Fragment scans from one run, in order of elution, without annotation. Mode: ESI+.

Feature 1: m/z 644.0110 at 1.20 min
<pre>
210.901[14%]
290.968[15%]
311.829[17%]
366.866[13%]
367.045[18%]
443.844[16%]
510.782[14%]
513.663[16%]
532.440[15%]
644.002[100%]
</pre>

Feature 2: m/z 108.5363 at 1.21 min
<pre>
86.007[20%]
87.003[62%]
95.013[36%]
96.010[100%]
98.133[8%]
106.036[19%]
</pre>

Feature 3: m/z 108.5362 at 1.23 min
<pre>
81.032[21%]
82.063[21%]
86.003[9%]
87.003[100%]
88.024[43%]
95.012[18%]
96.009[100%]
105.015[41%]
</pre>

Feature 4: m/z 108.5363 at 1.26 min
<pre>
86.009[13%]
87.004[53%]
94.992[9%]
95.014[19%]
96.008[100%]
105.014[33%]
</pre>

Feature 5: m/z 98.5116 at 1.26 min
<pre>
80.973[6%]
81.028[8%]
87.004[29%]
88.022[5%]
90.947[11%]
92.985[5%]
96.009[100%]
</pre>

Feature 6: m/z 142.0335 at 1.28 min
<pre>
84.960[37%]
98.058[34%]
102.983[27%]
108.934[22%]
109.060[24%]
113.961[33%]
118.010[23%]
118.944[27%]
121.027[24%]
131.972[100%]
</pre>

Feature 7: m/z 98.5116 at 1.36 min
<pre>
79.019[12%]
86.005[9%]
86.939[8%]
87.004[44%]
88.022[19%]
96.009[100%]
97.010[10%]
</pre>

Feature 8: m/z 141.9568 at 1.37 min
<pre>
84.960[69%]
85.043[41%]
100.050[37%]
102.090[40%]
113.964[36%]
122.021[43%]
128.023[81%]
131.021[36%]
131.974[100%]
141.959[81%]
</pre>

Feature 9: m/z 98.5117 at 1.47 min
<pre>
87.004[79%]
88.023[11%]
96.010[100%]
96.999[9%]
</pre>

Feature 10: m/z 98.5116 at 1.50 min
<pre>
87.003[83%]
88.023[15%]
96.009[100%]
</pre>

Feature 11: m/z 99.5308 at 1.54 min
<pre>
79.016[15%]
87.004[61%]
87.103[15%]
88.023[100%]
90.939[9%]
96.010[66%]
97.027[55%]
</pre>

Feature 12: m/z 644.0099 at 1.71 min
<pre>
196.983[10%]
242.984[13%]
253.838[11%]
357.786[10%]
423.373[11%]
432.955[12%]
445.948[12%]
458.915[12%]
473.862[13%]
644.011[100%]
</pre>

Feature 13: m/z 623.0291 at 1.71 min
<pre>
212.915[51%]
243.939[66%]
245.936[87%]
246.921[62%]
413.976[60%]
455.986[51%]
475.995[51%]
477.991[51%]
540.004[100%]
623.036[94%]
</pre>

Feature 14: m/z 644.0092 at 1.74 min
<pre>
350.012[16%]
373.953[12%]
377.966[9%]
443.500[11%]
493.423[11%]
508.297[9%]
517.392[12%]
554.821[11%]
570.531[11%]
644.003[100%]
</pre>

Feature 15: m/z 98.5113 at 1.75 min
<pre>
79.017[10%]
87.004[100%]
88.022[19%]
96.008[33%]
96.037[7%]
</pre>

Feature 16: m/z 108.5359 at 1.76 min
<pre>
81.035[25%]
86.005[16%]
87.003[62%]
95.010[10%]
96.009[100%]
97.015[13%]
98.999[8%]
99.949[10%]
105.011[27%]
107.022[13%]
</pre>

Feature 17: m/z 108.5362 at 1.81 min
<pre>
80.049[6%]
81.032[16%]
87.004[54%]
95.011[8%]
96.009[100%]
99.008[4%]
105.012[7%]
</pre>

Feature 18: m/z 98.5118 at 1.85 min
<pre>
82.998[14%]
87.004[60%]
87.944[7%]
96.010[100%]
</pre>

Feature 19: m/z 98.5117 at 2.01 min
<pre>
87.005[54%]
87.980[6%]
88.019[18%]
96.009[100%]
</pre>

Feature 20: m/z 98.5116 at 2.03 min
<pre>
87.004[100%]
88.023[46%]
96.009[55%]
96.872[5%]
97.001[8%]
</pre>

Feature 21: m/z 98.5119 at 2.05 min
<pre>
84.958[4%]
87.005[100%]
88.022[20%]
96.008[60%]
97.008[10%]
</pre>

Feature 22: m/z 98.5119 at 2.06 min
<pre>
77.997[16%]
79.016[6%]
86.005[12%]
87.004[32%]
88.022[21%]
90.939[11%]
94.011[8%]
95.016[20%]
96.009[100%]
97.007[8%]
</pre>

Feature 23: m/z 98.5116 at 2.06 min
<pre>
82.998[7%]
87.004[100%]
87.099[11%]
88.003[9%]
88.023[35%]
96.010[39%]
97.009[9%]
</pre>

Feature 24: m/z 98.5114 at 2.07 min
<pre>
77.997[10%]
79.017[9%]
80.990[6%]
86.007[8%]
87.004[58%]
87.047[9%]
89.941[4%]
96.010[100%]
</pre>

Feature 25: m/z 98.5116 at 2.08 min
<pre>
79.016[14%]
86.005[9%]
86.990[22%]
87.005[73%]
88.023[4%]
90.947[6%]
96.008[100%]
97.009[12%]
</pre>

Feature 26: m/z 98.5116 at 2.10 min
<pre>
77.017[6%]
79.016[15%]
86.006[9%]
87.005[83%]
88.024[40%]
95.008[6%]
96.009[100%]
</pre>

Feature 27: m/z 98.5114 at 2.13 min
<pre>
86.005[9%]
86.932[8%]
87.005[82%]
88.021[7%]
92.938[12%]
96.010[100%]
</pre>

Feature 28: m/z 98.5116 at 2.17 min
<pre>
87.003[96%]
87.101[4%]
88.023[24%]
88.054[4%]
96.009[100%]
</pre>

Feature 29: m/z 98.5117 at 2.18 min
<pre>
77.997[8%]
87.005[100%]
90.947[8%]
94.008[10%]
96.008[57%]
96.129[5%]
</pre>

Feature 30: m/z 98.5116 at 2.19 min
<pre>
86.085[13%]
87.003[54%]
87.022[16%]
87.068[9%]
89.992[16%]
91.109[11%]
95.011[12%]
95.988[9%]
96.010[100%]
97.010[13%]
</pre>

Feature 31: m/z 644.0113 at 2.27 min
<pre>
165.007[14%]
385.113[14%]
396.428[16%]
426.895[18%]
431.977[27%]
442.143[16%]
446.331[15%]
480.113[14%]
496.684[23%]
644.007[100%]
</pre>

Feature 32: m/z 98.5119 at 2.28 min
<pre>
77.999[11%]
79.020[12%]
86.001[11%]
87.002[100%]
87.031[5%]
95.011[8%]
96.008[74%]
</pre>

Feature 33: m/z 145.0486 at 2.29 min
<pre>
87.009[16%]
99.046[32%]
101.008[16%]
102.971[21%]
104.008[15%]
109.032[22%]
121.019[17%]
122.015[60%]
127.039[38%]
145.047[100%]
</pre>

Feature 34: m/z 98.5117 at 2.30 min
<pre>
86.006[11%]
87.003[27%]
96.009[100%]
</pre>

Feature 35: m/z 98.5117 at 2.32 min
<pre>
78.000[24%]
80.049[12%]
87.003[100%]
95.014[8%]
96.008[97%]
96.044[5%]
</pre>

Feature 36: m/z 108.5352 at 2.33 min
<pre>
77.998[25%]
86.006[46%]
87.003[66%]
95.008[11%]
95.023[13%]
95.987[9%]
96.009[100%]
99.949[10%]
100.027[10%]
105.015[10%]
</pre>

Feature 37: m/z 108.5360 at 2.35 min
<pre>
87.004[100%]
89.943[6%]
96.009[44%]
106.034[6%]
</pre>

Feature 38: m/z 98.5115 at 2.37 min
<pre>
77.997[4%]
82.076[8%]
87.004[78%]
88.022[47%]
96.010[100%]
</pre>

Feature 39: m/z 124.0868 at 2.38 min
<pre>
79.053[13%]
81.013[9%]
84.045[11%]
84.960[14%]
97.993[9%]
105.035[6%]
105.066[6%]
108.058[7%]
119.012[8%]
124.086[100%]
</pre>

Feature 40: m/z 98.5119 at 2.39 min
<pre>
79.014[5%]
82.066[5%]
87.004[74%]
88.021[22%]
95.015[6%]
96.010[100%]
</pre>

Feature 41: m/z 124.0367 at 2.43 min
<pre>
79.053[18%]
83.029[19%]
83.058[15%]
84.954[14%]
105.030[15%]
107.951[17%]
113.964[40%]
115.973[20%]
122.004[20%]
124.039[100%]
</pre>

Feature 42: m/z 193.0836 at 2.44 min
<pre>
109.924[29%]
124.994[38%]
135.041[52%]
148.086[33%]
152.087[28%]
168.928[32%]
173.001[37%]
182.035[44%]
191.141[31%]
193.084[100%]
</pre>

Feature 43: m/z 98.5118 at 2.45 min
<pre>
86.008[11%]
87.002[61%]
95.009[9%]
96.009[100%]
96.085[4%]
96.133[3%]
</pre>

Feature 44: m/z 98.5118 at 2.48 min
<pre>
87.004[48%]
88.022[16%]
88.951[10%]
95.027[13%]
96.008[100%]
</pre>

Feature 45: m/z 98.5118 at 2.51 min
<pre>
77.997[7%]
86.007[3%]
87.004[70%]
88.023[10%]
95.009[5%]
96.009[100%]
</pre>

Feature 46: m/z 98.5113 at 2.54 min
<pre>
81.023[8%]
86.002[16%]
86.899[7%]
87.004[76%]
88.022[8%]
90.956[5%]
96.009[100%]
</pre>

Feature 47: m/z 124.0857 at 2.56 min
<pre>
79.054[6%]
81.051[8%]
97.958[7%]
100.945[10%]
105.034[8%]
106.072[5%]
109.034[9%]
112.045[8%]
119.011[7%]
124.085[100%]
</pre>

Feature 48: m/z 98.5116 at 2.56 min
<pre>
83.495[5%]
87.004[76%]
87.190[6%]
95.513[8%]
96.009[100%]
98.511[35%]
</pre>

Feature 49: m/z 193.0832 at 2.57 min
<pre>
83.045[24%]
98.057[18%]
107.049[36%]
132.083[20%]
135.047[52%]
151.937[20%]
169.955[19%]
169.990[21%]
174.989[22%]
193.085[100%]
</pre>

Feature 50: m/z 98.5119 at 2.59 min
<pre>
86.004[11%]
87.003[79%]
90.007[8%]
95.034[9%]
96.010[100%]
97.009[11%]
</pre>

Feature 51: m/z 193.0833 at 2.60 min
<pre>
84.081[19%]
135.046[51%]
146.020[24%]
152.074[46%]
152.118[28%]
158.921[18%]
162.035[21%]
171.977[21%]
177.018[32%]
193.083[100%]
</pre>

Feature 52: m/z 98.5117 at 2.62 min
<pre>
78.002[6%]
79.015[8%]
82.064[4%]
87.003[90%]
88.024[20%]
90.947[10%]
95.009[22%]
96.010[100%]
</pre>

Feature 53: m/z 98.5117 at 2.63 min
<pre>
87.005[100%]
87.999[8%]
88.021[8%]
96.010[64%]
</pre>

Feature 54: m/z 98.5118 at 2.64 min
<pre>
83.000[16%]
86.005[10%]
87.003[100%]
88.022[8%]
90.947[8%]
92.980[11%]
95.009[15%]
96.008[55%]
96.116[14%]
97.009[18%]
</pre>

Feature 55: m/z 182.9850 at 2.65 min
<pre>
90.945[12%]
94.040[13%]
97.076[10%]
109.101[13%]
131.973[23%]
131.989[14%]
141.028[15%]
141.958[20%]
159.971[100%]
171.046[13%]
</pre>

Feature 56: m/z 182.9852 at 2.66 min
<pre>
90.947[29%]
97.968[13%]
130.971[19%]
131.975[17%]
141.959[44%]
147.966[17%]
148.977[22%]
152.018[13%]
159.970[100%]
162.037[13%]
</pre>

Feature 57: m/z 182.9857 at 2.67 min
<pre>
90.946[40%]
113.963[47%]
126.971[14%]
131.973[29%]
132.979[13%]
137.080[13%]
141.959[67%]
155.118[19%]
159.967[100%]
173.021[14%]
</pre>

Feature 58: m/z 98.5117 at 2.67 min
<pre>
77.997[13%]
82.062[7%]
87.003[63%]
88.019[8%]
95.011[11%]
96.010[100%]
</pre>

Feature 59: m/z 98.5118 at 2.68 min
<pre>
79.021[8%]
87.004[78%]
87.036[6%]
88.023[27%]
95.011[5%]
96.008[100%]
</pre>

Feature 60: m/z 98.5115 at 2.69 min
<pre>
76.932[5%]
78.001[22%]
87.005[72%]
88.006[13%]
91.001[10%]
95.015[13%]
96.010[100%]
96.036[7%]
</pre>

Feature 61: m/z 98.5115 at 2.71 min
<pre>
79.009[8%]
87.004[35%]
88.026[7%]
95.011[6%]
96.008[100%]
</pre>

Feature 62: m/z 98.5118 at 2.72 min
<pre>
79.016[10%]
86.009[12%]
87.003[100%]
90.952[8%]
95.010[10%]
96.009[92%]
96.864[9%]
96.935[7%]
</pre>

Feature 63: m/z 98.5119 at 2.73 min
<pre>
75.025[9%]
77.996[16%]
86.938[14%]
87.005[100%]
90.007[9%]
96.010[99%]
</pre>

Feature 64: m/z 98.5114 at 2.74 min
<pre>
86.004[8%]
87.004[46%]
88.122[6%]
90.950[15%]
91.905[9%]
96.006[100%]
96.123[8%]
</pre>

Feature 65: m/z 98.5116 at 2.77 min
<pre>
79.018[11%]
86.007[11%]
87.004[100%]
88.024[17%]
92.948[6%]
95.008[6%]
96.010[68%]
96.040[12%]
</pre>

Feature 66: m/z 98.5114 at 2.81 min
<pre>
87.004[100%]
96.008[80%]
</pre>

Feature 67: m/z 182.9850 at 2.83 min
<pre>
75.022[12%]
77.003[12%]
114.962[18%]
124.958[16%]
131.974[30%]
141.956[24%]
159.080[12%]
159.970[100%]
161.096[31%]
179.111[19%]
</pre>

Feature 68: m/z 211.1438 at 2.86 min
<pre>
82.026[10%]
84.958[19%]
98.061[25%]
135.068[10%]
153.091[11%]
154.073[12%]
155.191[11%]
183.148[15%]
185.072[13%]
211.140[100%]
</pre>

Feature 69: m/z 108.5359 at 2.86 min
<pre>
78.001[12%]
81.035[12%]
86.008[48%]
87.004[100%]
95.032[13%]
96.009[80%]
99.947[11%]
105.000[16%]
105.013[28%]
106.039[21%]
</pre>

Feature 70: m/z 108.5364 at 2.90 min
<pre>
86.007[12%]
87.004[49%]
88.007[9%]
95.011[17%]
96.010[100%]
98.015[18%]
104.023[9%]
105.016[30%]
</pre>

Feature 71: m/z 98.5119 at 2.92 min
<pre>
87.003[100%]
87.034[4%]
88.022[7%]
96.009[75%]
</pre>

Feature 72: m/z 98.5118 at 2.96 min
<pre>
78.000[13%]
86.005[12%]
87.003[100%]
94.026[9%]
95.012[12%]
96.008[79%]
97.006[31%]
</pre>

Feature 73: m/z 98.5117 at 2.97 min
<pre>
77.001[12%]
86.003[6%]
86.026[10%]
87.003[100%]
88.023[8%]
90.942[4%]
96.009[82%]
</pre>

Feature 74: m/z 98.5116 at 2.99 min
<pre>
77.984[8%]
86.006[7%]
87.004[67%]
88.002[7%]
90.005[9%]
91.946[6%]
95.010[6%]
96.009[100%]
</pre>

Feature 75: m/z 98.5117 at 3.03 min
<pre>
86.006[7%]
87.003[61%]
87.023[3%]
90.950[8%]
96.009[100%]
</pre>

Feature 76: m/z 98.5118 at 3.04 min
<pre>
86.006[9%]
87.003[22%]
88.022[19%]
96.009[100%]
</pre>

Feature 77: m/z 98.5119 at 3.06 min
<pre>
77.999[8%]
86.008[7%]
87.005[41%]
90.950[4%]
95.011[10%]
96.010[100%]
97.008[13%]
</pre>

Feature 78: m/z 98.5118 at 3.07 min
<pre>
87.003[75%]
88.024[7%]
88.951[6%]
90.952[5%]
96.009[100%]
97.011[11%]
</pre>

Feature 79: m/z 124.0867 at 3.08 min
<pre>
79.053[4%]
84.068[6%]
84.959[4%]
99.948[9%]
102.973[4%]
106.073[4%]
107.071[5%]
111.990[4%]
122.015[4%]
124.087[100%]
</pre>

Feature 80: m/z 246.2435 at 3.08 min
<pre>
88.076[11%]
102.091[8%]
124.082[13%]
125.095[6%]
174.989[6%]
176.026[11%]
177.012[8%]
182.997[7%]
229.141[7%]
246.245[100%]
</pre>

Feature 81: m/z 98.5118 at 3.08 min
<pre>
87.003[45%]
88.021[11%]
88.071[8%]
90.951[5%]
96.010[100%]
</pre>

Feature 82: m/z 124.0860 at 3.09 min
<pre>
84.045[6%]
84.958[9%]
89.942[5%]
90.947[5%]
96.069[7%]
106.079[6%]
107.068[8%]
115.997[5%]
122.032[8%]
124.085[100%]
</pre>

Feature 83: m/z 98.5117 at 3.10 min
<pre>
86.001[10%]
87.005[35%]
88.023[27%]
90.951[21%]
95.013[7%]
96.009[100%]
</pre>

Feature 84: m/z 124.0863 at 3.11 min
<pre>
79.056[10%]
82.063[7%]
84.957[4%]
97.991[6%]
101.106[6%]
108.045[6%]
108.958[6%]
109.922[4%]
110.040[8%]
124.086[100%]
</pre>

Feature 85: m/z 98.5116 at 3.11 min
<pre>
87.003[100%]
89.026[12%]
95.014[10%]
96.008[68%]
</pre>

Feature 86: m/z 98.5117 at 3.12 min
<pre>
87.004[66%]
96.009[100%]
97.009[22%]
</pre>

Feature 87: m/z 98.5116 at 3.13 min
<pre>
87.004[35%]
88.024[22%]
90.945[19%]
96.008[100%]
96.055[13%]
</pre>

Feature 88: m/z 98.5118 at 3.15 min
<pre>
87.005[100%]
88.126[5%]
96.008[86%]
</pre>

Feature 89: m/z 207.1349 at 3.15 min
<pre>
84.958[11%]
94.069[11%]
102.971[9%]
110.056[11%]
135.121[9%]
156.060[9%]
165.108[10%]
166.121[12%]
178.066[11%]
207.135[100%]
</pre>

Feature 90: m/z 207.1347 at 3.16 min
<pre>
84.959[21%]
110.066[12%]
124.087[10%]
125.089[11%]
125.979[10%]
143.996[17%]
162.010[9%]
165.075[8%]
191.027[10%]
207.137[100%]
</pre>

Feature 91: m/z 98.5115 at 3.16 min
<pre>
86.003[10%]
87.004[57%]
88.023[10%]
90.946[5%]
96.009[100%]
</pre>

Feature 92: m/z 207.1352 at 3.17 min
<pre>
84.959[13%]
95.017[6%]
115.108[6%]
120.984[9%]
124.031[6%]
162.007[11%]
177.975[6%]
187.063[6%]
197.037[6%]
207.135[100%]
</pre>

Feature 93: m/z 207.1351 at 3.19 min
<pre>
80.948[13%]
125.982[11%]
136.038[11%]
162.003[13%]
166.098[10%]
167.006[16%]
167.093[16%]
180.012[13%]
182.036[11%]
207.135[100%]
</pre>

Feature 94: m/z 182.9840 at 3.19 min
<pre>
84.956[15%]
97.971[21%]
106.941[25%]
113.961[44%]
120.982[14%]
138.059[17%]
141.958[19%]
156.986[21%]
159.969[100%]
177.978[30%]
</pre>

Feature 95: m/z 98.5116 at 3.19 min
<pre>
83.048[8%]
86.006[10%]
87.005[86%]
88.003[9%]
88.026[15%]
95.010[12%]
96.008[100%]
96.059[11%]
</pre>

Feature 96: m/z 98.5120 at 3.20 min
<pre>
86.005[5%]
87.005[87%]
87.996[11%]
88.024[13%]
96.007[100%]
97.010[12%]
</pre>

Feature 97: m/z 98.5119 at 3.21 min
<pre>
81.007[5%]
87.004[100%]
87.063[10%]
87.122[8%]
87.998[6%]
96.009[84%]
</pre>

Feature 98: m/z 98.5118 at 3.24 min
<pre>
74.940[7%]
86.002[11%]
87.004[52%]
88.021[16%]
88.954[9%]
90.948[6%]
95.013[12%]
96.009[100%]
97.010[6%]
</pre>

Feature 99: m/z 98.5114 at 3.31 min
<pre>
78.000[12%]
87.004[100%]
88.023[10%]
88.952[8%]
96.009[39%]
</pre>

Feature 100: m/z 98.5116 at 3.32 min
<pre>
78.027[8%]
78.981[7%]
87.004[28%]
88.023[7%]
88.959[8%]
91.951[11%]
92.124[13%]
95.012[18%]
96.009[100%]
96.064[9%]
</pre>

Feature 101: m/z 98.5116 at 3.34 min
<pre>
87.004[100%]
88.031[11%]
88.861[8%]
91.003[6%]
96.009[99%]
96.073[5%]
</pre>

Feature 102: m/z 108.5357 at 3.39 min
<pre>
77.996[22%]
82.997[11%]
86.005[34%]
87.005[98%]
90.947[9%]
95.011[17%]
96.009[100%]
104.997[10%]
105.016[30%]
106.035[18%]
</pre>

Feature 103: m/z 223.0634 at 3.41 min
<pre>
150.936[88%]
152.004[79%]
157.048[69%]
159.970[100%]
163.056[67%]
163.078[98%]
185.953[69%]
203.177[100%]
204.141[64%]
211.003[69%]
</pre>

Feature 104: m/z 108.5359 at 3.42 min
<pre>
77.998[52%]
86.008[32%]
87.004[48%]
96.008[100%]
99.011[17%]
99.947[18%]
103.999[17%]
</pre>

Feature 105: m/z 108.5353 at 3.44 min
<pre>
86.007[12%]
87.005[49%]
87.077[17%]
96.009[100%]
96.124[5%]
98.014[24%]
104.058[6%]
105.013[21%]
106.032[20%]
</pre>

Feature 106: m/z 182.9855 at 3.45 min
<pre>
84.961[15%]
90.947[21%]
98.068[18%]
111.040[21%]
124.027[16%]
131.980[19%]
141.958[20%]
148.967[15%]
155.072[16%]
159.970[100%]
</pre>

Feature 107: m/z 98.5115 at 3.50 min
<pre>
77.991[12%]
79.000[8%]
81.964[7%]
87.005[75%]
87.064[8%]
88.004[15%]
88.024[8%]
96.007[100%]
96.035[14%]
97.007[20%]
</pre>

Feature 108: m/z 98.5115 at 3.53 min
<pre>
77.998[7%]
87.003[100%]
88.026[33%]
89.961[8%]
95.011[9%]
96.011[52%]
</pre>

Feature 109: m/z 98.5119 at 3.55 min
<pre>
85.022[12%]
87.005[37%]
88.005[14%]
96.009[100%]
</pre>

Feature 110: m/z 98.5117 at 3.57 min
<pre>
74.938[6%]
87.004[85%]
88.007[10%]
88.024[21%]
91.028[4%]
95.032[9%]
96.010[100%]
97.007[5%]
</pre>

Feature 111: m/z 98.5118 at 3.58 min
<pre>
86.008[8%]
87.003[56%]
95.011[4%]
96.009[100%]
</pre>

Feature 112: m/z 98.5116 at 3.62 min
<pre>
78.001[7%]
79.019[5%]
86.021[11%]
87.003[50%]
88.001[8%]
88.022[24%]
90.945[7%]
95.031[9%]
96.009[100%]
97.011[12%]
</pre>

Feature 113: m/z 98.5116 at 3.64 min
<pre>
78.000[9%]
87.005[100%]
90.944[8%]
96.010[88%]
</pre>

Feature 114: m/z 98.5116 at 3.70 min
<pre>
74.976[13%]
84.945[7%]
87.002[53%]
88.025[10%]
96.008[100%]
96.998[10%]
</pre>

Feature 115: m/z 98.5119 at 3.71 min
<pre>
79.017[17%]
87.004[61%]
88.002[14%]
92.949[14%]
96.009[100%]
96.027[17%]
97.010[14%]
</pre>

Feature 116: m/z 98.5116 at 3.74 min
<pre>
79.018[13%]
87.004[100%]
87.106[22%]
89.001[13%]
95.013[24%]
96.010[96%]
97.011[39%]
</pre>

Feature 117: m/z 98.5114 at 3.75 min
<pre>
74.938[12%]
82.995[9%]
86.008[12%]
87.005[100%]
88.023[13%]
90.945[24%]
96.009[69%]
97.008[21%]
</pre>

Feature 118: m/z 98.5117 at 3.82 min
<pre>
87.007[37%]
88.000[5%]
96.009[100%]
97.009[14%]
</pre>

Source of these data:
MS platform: maXis 4G
Study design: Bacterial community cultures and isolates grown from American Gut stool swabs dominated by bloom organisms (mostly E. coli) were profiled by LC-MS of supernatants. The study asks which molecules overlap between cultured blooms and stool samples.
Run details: run type: blank
Title: AMG Bloom Attack
Repository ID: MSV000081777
